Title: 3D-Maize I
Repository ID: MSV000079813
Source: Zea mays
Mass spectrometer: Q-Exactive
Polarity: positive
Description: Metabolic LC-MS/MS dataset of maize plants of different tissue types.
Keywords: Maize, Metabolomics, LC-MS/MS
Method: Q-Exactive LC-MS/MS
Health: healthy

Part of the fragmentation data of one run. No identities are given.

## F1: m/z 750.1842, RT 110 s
145.0305:89, 163.0413:81, 166.0521:80, 177.0548:278, 185.0421:914, 186.0484:89, 194.0447:144, 203.0556:155, 231.0474:589, 377.0846:143, 379.0949:65, 380.1030:113, 396.0900:999, 397.1011:199

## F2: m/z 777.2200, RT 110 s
166.0499:832, 167.0542:65, 177.0544:88, 178.0522:49, 181.0368:99, 194.0448:925, 195.0482:107, 196.0605:574, 197.0638:74, 212.0553:377, 224.0553:999, 225.0627:121, 242.0659:265, 410.1061:56

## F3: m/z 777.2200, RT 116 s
153.0543:49, 166.0499:781, 167.0533:89, 178.0498:111, 181.0368:125, 194.0448:928, 195.0483:77, 196.0605:684, 197.0640:89, 208.0598:81, 212.0554:360, 224.0553:999, 225.0593:121, 242.0657:277

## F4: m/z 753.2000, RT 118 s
147.0463:28, 178.0517:13, 185.0421:113, 203.0543:23, 218.0423:115, 231.0511:39, 379.1053:28, 380.0266:29, 380.0951:999, 381.0987:201, 382.1052:12, 396.0914:81, 397.1002:14

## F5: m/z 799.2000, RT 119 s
166.0525:45, 185.0422:686, 186.0484:55, 191.0553:120, 203.0526:169, 209.9880:43, 231.0475:423, 239.9980:23, 266.9874:46, 291.9951:38, 396.0916:142, 410.1146:48, 426.1007:999, 427.1038:200

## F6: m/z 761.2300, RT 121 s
150.0549:85, 166.0500:151, 178.0499:999, 179.0533:115, 180.0659:67, 194.0448:209, 196.0605:406, 197.0637:44, 208.0604:742, 209.0638:89, 212.0553:83, 224.0553:174, 226.0709:142, 242.0657:44

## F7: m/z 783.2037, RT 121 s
185.0421:325, 203.0528:66, 218.0457:71, 231.0479:105, 248.0570:174, 287.0556:72, 380.0503:47, 380.0951:869, 381.0990:151, 410.0540:47, 410.1058:999, 411.1110:211, 426.1006:329, 427.1023:83

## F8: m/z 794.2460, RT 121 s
137.0473:37, 153.0544:42, 166.0499:174, 168.0656:22, 181.0369:111, 194.0449:185, 195.0483:24, 196.0605:619, 197.0640:63, 212.0554:112, 224.0553:999, 225.0591:133, 242.0658:516, 243.0692:61

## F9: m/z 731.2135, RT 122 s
150.0550:90, 166.0500:165, 167.0556:19, 178.0499:999, 179.0533:98, 194.0449:194, 195.0483:19, 196.0605:280, 197.0641:35, 212.0555:77

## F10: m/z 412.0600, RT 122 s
85.0295:62, 97.0296:42, 176.0344:283, 177.0405:34, 177.0560:80, 185.0419:999, 232.0621:34, 237.0302:37, 248.0574:40, 254.0366:43, 259.0463:33, 301.1448:54, 310.0308:35, 312.0426:37

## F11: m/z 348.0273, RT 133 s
151.9793:179, 181.9899:506, 209.9848:999, 210.9876:109, 212.0012:203, 212.9849:112, 221.9849:195, 237.9800:247, 239.9960:484, 255.9902:551, 265.9748:364, 285.9859:131, 307.0012:195, 325.0120:183

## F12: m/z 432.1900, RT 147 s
111.0444:28, 145.0284:33, 155.0702:190, 163.0389:999, 164.0423:115, 166.0499:128, 173.0808:44, 181.0496:43, 182.1902:45, 224.0553:42, 283.0594:40, 307.0814:40, 313.0707:31, 325.0919:66

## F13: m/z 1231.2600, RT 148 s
287.0548:999, 288.0581:167, 289.0644:12, 303.0491:18, 621.1086:117, 622.1143:42

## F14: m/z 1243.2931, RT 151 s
287.0587:20, 303.0563:20, 324.0240:36, 325.0315:33, 331.0999:158, 332.1081:25, 632.9916:26, 633.1424:999, 634.0450:11, 634.1460:320, 635.1584:31, 1079.4991:10

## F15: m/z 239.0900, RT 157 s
81.0709:16, 86.0614:61, 87.0455:559, 89.0612:69, 95.0869:17, 107.0867:15, 109.1022:19, 158.0813:293, 172.0504:15, 172.0968:999, 173.1028:70, 195.1252:16, 221.1567:18, 239.0890:676

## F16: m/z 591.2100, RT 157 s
85.0295:83, 163.0410:166, 201.0391:85, 203.0542:92, 232.0704:415, 233.0810:77, 287.0552:400, 303.0538:69, 337.0748:62, 377.0255:178, 379.0866:80, 497.1123:79, 539.1235:151, 591.2064:999

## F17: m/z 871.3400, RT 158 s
166.0863:172, 172.0393:95, 204.0656:999, 205.0687:113, 325.1171:130, 339.1394:83, 357.1447:186, 367.1284:140, 488.1806:112, 520.2173:72, 682.2592:354, 683.2635:141, 714.2847:134, 715.3010:71

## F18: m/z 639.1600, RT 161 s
85.0298:90, 97.0300:24, 111.0458:24, 127.0392:37, 129.0547:79, 137.0252:28, 157.0516:57, 287.0547:211, 303.0017:28, 303.0496:999, 304.0531:177, 317.0645:45, 331.0809:383, 332.0844:96

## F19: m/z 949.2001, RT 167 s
185.0444:127, 308.0344:42, 309.0360:132, 338.0392:64, 339.0472:123, 471.0281:41, 471.0896:999, 472.0926:236, 501.0324:38, 501.0999:906, 502.0318:18, 502.1147:224, 503.0418:12, 503.1180:34

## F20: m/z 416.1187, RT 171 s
95.0500:49, 109.0300:34, 120.0460:29, 123.0457:60, 127.0406:34, 138.0567:28, 149.0492:75, 165.0422:57, 166.0499:999, 167.0556:88, 167.0722:40, 194.0480:111, 195.0544:33, 208.0602:113

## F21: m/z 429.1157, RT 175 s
185.0449:81, 232.0739:53, 249.0551:47, 267.0667:100, 299.0549:220, 323.0581:34, 325.0765:55, 329.0657:124, 339.0928:45, 353.0699:47, 367.0883:49, 395.0768:134, 413.0866:94, 429.1148:999

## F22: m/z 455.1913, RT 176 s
85.0297:37, 87.0457:16, 127.0405:17, 137.0977:34, 149.1342:16, 151.1139:100, 163.0390:70, 165.1297:34, 189.0936:44, 191.1097:41, 191.1459:117, 209.1537:205, 293.1766:59, 455.1882:999

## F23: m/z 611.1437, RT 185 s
81.0348:25, 85.0298:28, 127.0406:18, 135.0442:30, 145.0284:47, 147.0461:27, 163.0390:999, 164.0446:111, 181.0519:22, 287.0548:240, 288.0577:50, 303.0497:272, 304.0527:50, 307.0804:54

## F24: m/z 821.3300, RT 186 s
138.0931:78, 151.0391:167, 166.0864:208, 172.0410:38, 204.0654:398, 243.1127:348, 244.1200:41, 285.1232:999, 286.1265:244, 303.1338:679, 304.1384:141, 325.1248:98, 357.1493:72, 506.2002:66

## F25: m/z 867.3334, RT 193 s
166.0862:326, 333.1521:62, 341.1148:110, 368.1005:512, 369.1077:999, 370.1172:175, 387.1239:78, 399.1199:377, 400.1250:481, 401.1389:93, 459.1413:327, 460.1515:73, 696.2516:67, 744.2654:74

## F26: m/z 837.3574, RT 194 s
166.0864:423, 204.0657:859, 269.1282:304, 287.1389:297, 325.1183:525, 357.1442:307, 367.1292:347, 399.1555:319, 458.1710:798, 488.1789:276, 611.2499:999, 612.2520:429, 682.2605:648, 683.2608:335

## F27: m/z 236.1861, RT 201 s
90.9778:69, 109.1022:56, 123.1183:61, 130.0878:133, 136.0525:532, 138.0513:117, 142.1247:999, 143.1280:47, 163.1504:116, 178.0524:123, 181.0875:55, 183.9141:47, 213.9256:176, 219.1402:49

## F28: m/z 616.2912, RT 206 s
81.0712:93, 145.0629:107, 231.0475:93, 268.0913:87, 273.1898:120, 280.1409:138, 291.1948:281, 298.1475:188, 348.2047:98, 382.1633:111, 451.2263:999, 452.2296:258, 469.2358:229, 470.2494:118

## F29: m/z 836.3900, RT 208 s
168.0864:171, 204.0687:164, 231.0470:149, 270.1076:151, 275.2058:167, 356.1885:320, 458.2147:277, 527.2784:999, 528.2824:422, 581.3002:149, 599.3104:152, 656.3360:138, 674.3295:284, 682.2619:300

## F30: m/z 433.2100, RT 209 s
83.0500:75, 111.0457:171, 123.1184:55, 127.0770:65, 129.0562:67, 155.0703:999, 156.0741:132, 173.0809:190, 202.1096:26, 217.1105:127, 303.0545:47, 331.0814:230, 389.1793:81, 433.2068:368

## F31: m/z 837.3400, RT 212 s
136.0772:48, 151.0406:113, 166.0880:109, 172.0411:45, 204.0656:999, 205.0720:141, 325.1230:141, 329.0703:48, 331.0856:53, 357.1454:263, 358.1518:52, 487.1772:49, 527.2903:151, 528.2933:114

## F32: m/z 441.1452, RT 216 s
98.9769:305, 116.9861:240, 158.9965:385, 173.0121:462, 177.0098:343, 191.0256:324, 219.0211:224, 237.0283:316, 352.2842:999, 353.2878:461, 355.1432:797, 373.1535:658, 397.1540:475, 423.3567:341

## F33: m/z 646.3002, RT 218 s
76.0226:124, 81.0713:207, 162.0242:251, 179.0513:331, 231.0467:77, 233.0623:195, 289.1848:147, 321.1577:163, 346.1901:182, 364.1946:454, 396.2261:148, 467.2221:362, 499.2467:999, 500.2534:380

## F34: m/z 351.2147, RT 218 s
79.0556:24, 81.0712:67, 84.0820:31, 86.0614:25, 90.9781:22, 95.0868:25, 101.0609:23, 123.1185:87, 143.0956:75, 145.0517:28, 158.9787:29, 202.1105:111, 287.0586:32, 351.2138:999

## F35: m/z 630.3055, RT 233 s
81.0713:136, 145.0627:124, 231.0465:150, 268.0906:69, 273.1885:131, 305.2113:261, 312.1679:182, 331.0856:68, 396.1757:65, 465.2414:999, 466.2443:335, 467.2502:69, 483.2525:211, 555.2817:67

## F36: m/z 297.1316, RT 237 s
81.0714:15, 87.0450:17, 107.0867:15, 123.1182:23, 133.0666:107, 133.0877:16, 165.9688:15, 204.9340:15, 213.8564:15, 232.9318:96, 250.9423:73, 297.1310:999

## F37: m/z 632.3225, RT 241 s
81.0710:46, 97.1023:42, 151.1127:70, 231.0464:54, 275.2036:59, 307.2264:278, 338.2191:57, 351.2026:52, 364.2368:88, 382.2486:75, 467.2581:999, 468.2592:299, 469.2642:44, 485.2772:213

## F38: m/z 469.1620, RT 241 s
81.0716:655, 123.1180:931, 371.2248:999, 416.8032:610

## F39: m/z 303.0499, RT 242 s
81.0711:27, 83.0866:20, 90.9781:103, 109.1031:22, 117.0917:15, 123.1179:25, 137.0248:15, 137.0611:32, 175.0182:94, 202.1082:18, 203.1128:20, 231.0777:168, 257.0475:22, 303.0499:999

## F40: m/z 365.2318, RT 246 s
81.0710:28, 84.0823:33, 90.9780:36, 95.0867:26, 107.0870:23, 123.1180:77, 131.0864:24, 143.0955:44, 202.1102:31, 249.1486:26, 275.2050:127, 305.2456:23, 349.2423:28, 365.2301:999

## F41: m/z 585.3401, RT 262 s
81.0711:57, 84.0819:41, 102.0925:42, 115.0403:51, 123.1171:335, 159.0672:174, 184.0751:68, 202.1096:151, 216.1229:999, 217.1300:164, 324.2204:50, 371.2246:155, 372.2292:44, 585.3380:470

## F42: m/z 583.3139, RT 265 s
79.0562:25, 92.0426:21, 93.9752:20, 110.0093:25, 123.1178:26, 216.1078:26, 216.1267:124, 441.2201:26, 499.2188:66, 583.3122:999

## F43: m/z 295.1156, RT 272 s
81.0710:118, 84.9608:106, 87.0455:280, 90.9777:131, 95.0864:96, 107.0867:94, 109.1024:100, 133.0650:999, 158.9663:117, 172.0990:298, 232.9279:504, 250.9426:389, 254.1019:99, 277.2196:80

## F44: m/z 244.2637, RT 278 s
81.0710:18, 85.1022:45, 86.0613:30, 87.0446:542, 100.0768:19, 101.0612:293, 114.0929:103, 133.0652:103, 155.0716:22, 158.1183:20, 172.0969:292, 186.1125:241, 209.1554:23, 244.2634:999

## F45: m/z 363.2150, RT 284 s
81.0709:38, 87.0450:33, 90.9784:105, 120.9667:27, 123.1179:31, 146.9415:27, 158.9663:28, 184.1353:42, 275.1650:29, 302.1627:25, 319.1930:30, 319.2296:29, 349.1335:28, 363.2139:999

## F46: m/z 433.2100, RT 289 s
83.0506:52, 101.0606:32, 111.0444:148, 127.0771:50, 129.0563:50, 133.0652:131, 134.0698:75, 155.0703:999, 156.0741:93, 173.0809:188, 217.1072:149, 261.1362:33, 389.1793:69, 433.2072:375

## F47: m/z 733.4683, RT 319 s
81.0712:217, 95.0871:144, 107.0867:76, 109.1027:158, 134.9820:702, 184.0734:720, 204.1153:195, 301.1820:126, 337.2778:64, 521.3337:72, 599.5146:165, 621.4840:567, 622.4879:261, 733.4672:999

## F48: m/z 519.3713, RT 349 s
95.0869:30, 184.0760:30, 250.0622:134, 306.1252:377, 307.1288:92, 362.1244:36, 362.1456:45, 362.1878:999, 363.1911:281, 364.2005:27, 418.2503:473, 419.2539:132, 474.3130:386, 475.3166:151

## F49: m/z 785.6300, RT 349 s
81.0705:24, 86.0970:109, 95.0859:24, 124.9999:58, 184.0733:999, 185.0769:150, 186.0777:73, 250.2528:37, 262.2528:366, 263.2564:132, 277.1791:31, 280.2637:28, 586.5549:45, 587.5596:41

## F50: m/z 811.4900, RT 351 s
81.0712:63, 85.0294:51, 86.0978:105, 93.0707:43, 95.0870:70, 101.0724:67, 103.0877:38, 125.0016:66, 184.0734:736, 315.1978:105, 519.2927:247, 533.2736:205, 534.2837:67, 811.4957:999

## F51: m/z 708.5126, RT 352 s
134.9818:107, 327.0776:113, 383.1404:304, 439.2032:580, 440.2065:195, 495.2657:999, 496.2692:394, 551.3284:515, 552.3318:237, 597.4854:99, 607.3910:508, 608.3939:307, 663.4533:425, 664.4570:284

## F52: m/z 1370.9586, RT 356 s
327.0776:46, 383.1405:182, 384.1437:37, 439.2032:506, 440.2065:123, 495.2657:999, 496.2691:293, 551.3282:508, 552.3323:166, 607.3909:536, 608.3940:212, 663.4532:884, 664.4567:372, 708.5106:88

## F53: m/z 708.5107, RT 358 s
327.0774:121, 383.1404:320, 384.1439:88, 439.2030:594, 440.2065:211, 495.2657:999, 496.2691:423, 497.2719:70, 551.3282:462, 552.3318:216, 607.3909:418, 608.3942:242, 663.4532:316, 664.4568:213

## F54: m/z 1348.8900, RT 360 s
383.1440:25, 439.2109:37, 495.2646:76, 496.2741:28, 497.2757:24, 498.2842:12, 551.3388:13, 575.5098:15, 607.3997:28, 665.4747:14, 685.2663:30, 685.4356:999, 686.4390:729, 687.4410:147

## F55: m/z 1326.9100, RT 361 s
327.0778:123, 383.1408:275, 384.1506:77, 439.2032:527, 440.2061:221, 495.2656:999, 496.2695:467, 497.2708:89, 551.3286:425, 552.3318:205, 607.3897:391, 608.3947:241, 663.4529:260, 664.4573:207

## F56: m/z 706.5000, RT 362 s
327.0775:96, 383.1403:284, 384.1438:29, 439.2030:552, 440.2062:60, 495.2656:999, 496.2689:118, 551.3281:543, 552.3315:75, 607.3907:616, 608.3939:97, 609.3959:15, 663.4530:486, 664.4566:72

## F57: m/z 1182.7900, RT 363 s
383.1415:143, 439.2035:425, 440.2072:121, 495.2657:999, 496.2690:296, 551.3282:517, 552.3307:238, 597.4865:127, 607.3906:550, 608.3945:243, 663.4535:813, 664.4567:476, 665.4738:61, 708.5194:95

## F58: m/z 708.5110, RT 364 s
327.0779:107, 383.1405:307, 384.1439:81, 439.2032:576, 440.2065:207, 495.2658:999, 496.2690:394, 497.2723:59, 551.3282:488, 552.3318:237, 607.3909:475, 608.3939:255, 663.4532:371, 664.4567:231

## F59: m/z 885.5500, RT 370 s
184.0760:174, 459.2200:57, 461.2390:66, 473.2436:100, 487.2552:39, 515.2516:63, 547.2463:133, 575.2653:181, 593.2861:39, 607.2661:84, 608.2693:34, 825.5305:207, 826.5492:91, 885.5505:999

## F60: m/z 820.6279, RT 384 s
112.0885:13, 158.0834:16, 158.1194:6, 184.0754:9, 185.0446:6, 283.2640:20, 404.3578:14, 482.3099:28, 483.3159:7, 658.5818:5, 820.6270:999

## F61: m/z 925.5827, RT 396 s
95.0868:41, 347.0993:47, 389.8682:28, 405.1429:55, 521.3187:37, 645.3488:75, 648.3716:37, 683.3741:171, 684.3690:63, 781.5610:32, 825.6925:43, 925.5854:999

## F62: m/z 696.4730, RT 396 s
383.1400:441, 437.1895:337, 439.2027:586, 455.1986:189, 493.2482:322, 495.2681:275, 511.2609:999, 512.2643:353, 567.3232:733, 568.3253:331, 623.3845:754, 624.3896:438, 679.4479:617, 680.4506:403

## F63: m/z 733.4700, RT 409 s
81.0704:170, 93.0710:56, 95.0870:133, 133.1032:62, 134.9819:999, 184.0734:171, 453.2462:54, 599.5043:128, 600.5166:69, 620.4731:104, 621.4849:687, 622.4879:421, 623.5055:80, 733.4759:208

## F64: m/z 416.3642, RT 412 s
95.0861:15, 122.0729:27, 123.0808:22, 135.0802:15, 150.0676:262, 151.0754:999, 152.0793:137, 163.0754:17, 164.0833:42, 177.0910:53, 191.1066:283, 192.1100:50, 205.1223:32, 416.3647:740

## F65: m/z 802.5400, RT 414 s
81.0706:130, 86.0970:425, 93.0714:74, 95.0861:90, 121.1031:63, 146.9818:999, 521.3080:137, 619.4703:402, 620.4739:244, 621.4850:219, 743.4602:207, 744.4633:121, 745.4754:113, 802.5446:571

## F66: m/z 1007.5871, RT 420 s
85.0293:37, 101.0252:36, 405.1420:41, 421.1371:61, 521.3139:72, 619.2000:42, 620.6919:43, 659.3754:164, 683.3699:190, 684.3769:50, 809.6732:43, 939.5995:999, 940.5991:612, 941.6280:182

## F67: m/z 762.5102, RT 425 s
81.0713:369, 83.0869:182, 93.0714:169, 95.0870:312, 109.1028:230, 120.9664:754, 121.1030:177, 164.0082:859, 184.0734:426, 573.4875:999, 574.4910:549, 575.5033:946, 599.5175:161, 621.4813:317

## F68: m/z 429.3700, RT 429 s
85.1017:28, 95.0859:29, 136.0884:28, 149.0961:52, 163.1117:115, 164.0832:245, 165.0909:999, 166.0943:94, 175.1116:34, 177.0909:63, 191.1065:62, 205.1222:135, 219.1377:38, 429.3724:168

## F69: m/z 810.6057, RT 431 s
184.0733:40, 262.2531:37, 500.3191:24, 501.3294:5, 630.5512:5, 810.6057:999

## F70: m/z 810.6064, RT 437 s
86.0978:7, 95.0872:6, 126.1040:7, 146.9829:5, 184.0734:65, 262.2566:20, 313.2773:8, 461.3556:5, 500.3291:25, 630.5487:7, 783.0547:5, 794.2236:6, 810.6056:999

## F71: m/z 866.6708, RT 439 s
184.0752:8, 446.2869:6, 500.3275:21, 641.5216:19, 731.4749:20, 866.6685:999

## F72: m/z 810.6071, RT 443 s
79.0553:24, 85.0771:27, 86.0977:38, 101.0733:20, 126.1039:31, 184.0733:341, 358.8788:20, 595.7603:23, 810.6047:999

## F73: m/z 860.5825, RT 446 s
104.9940:30, 482.3189:28, 792.3862:32, 792.5948:999, 793.5988:632, 794.6036:127

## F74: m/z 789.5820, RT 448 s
109.1026:79, 184.0761:803, 195.0046:78, 198.9744:365, 219.1740:754, 262.2567:77, 280.2668:100, 305.1899:358, 306.1982:86, 511.3569:999, 512.3584:361, 568.4289:408, 569.4436:202, 608.5633:318

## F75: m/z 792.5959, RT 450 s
184.0736:8, 185.0420:7, 376.3181:10, 482.3085:27, 483.3137:8, 612.5435:6, 630.5474:7, 792.5955:999

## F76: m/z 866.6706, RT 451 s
110.0723:10, 184.0759:30, 295.3692:6, 305.2404:7, 415.9168:7, 444.0292:9, 500.3263:28, 515.2054:7, 866.6685:999

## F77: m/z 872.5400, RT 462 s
86.0969:432, 95.0870:166, 146.9817:999, 280.2683:159, 593.2856:201, 599.5157:149, 621.4822:446, 622.4862:262, 692.6616:268, 693.6710:156, 745.4767:344, 746.4980:185, 804.5502:645, 805.5509:402

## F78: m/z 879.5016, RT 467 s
81.0712:66, 86.0969:197, 91.0555:33, 95.0870:65, 120.0820:59, 184.0735:131, 265.0121:62, 283.0188:999, 286.9900:667, 287.9983:31, 305.0046:32, 500.3188:46, 597.4986:49, 879.4923:161
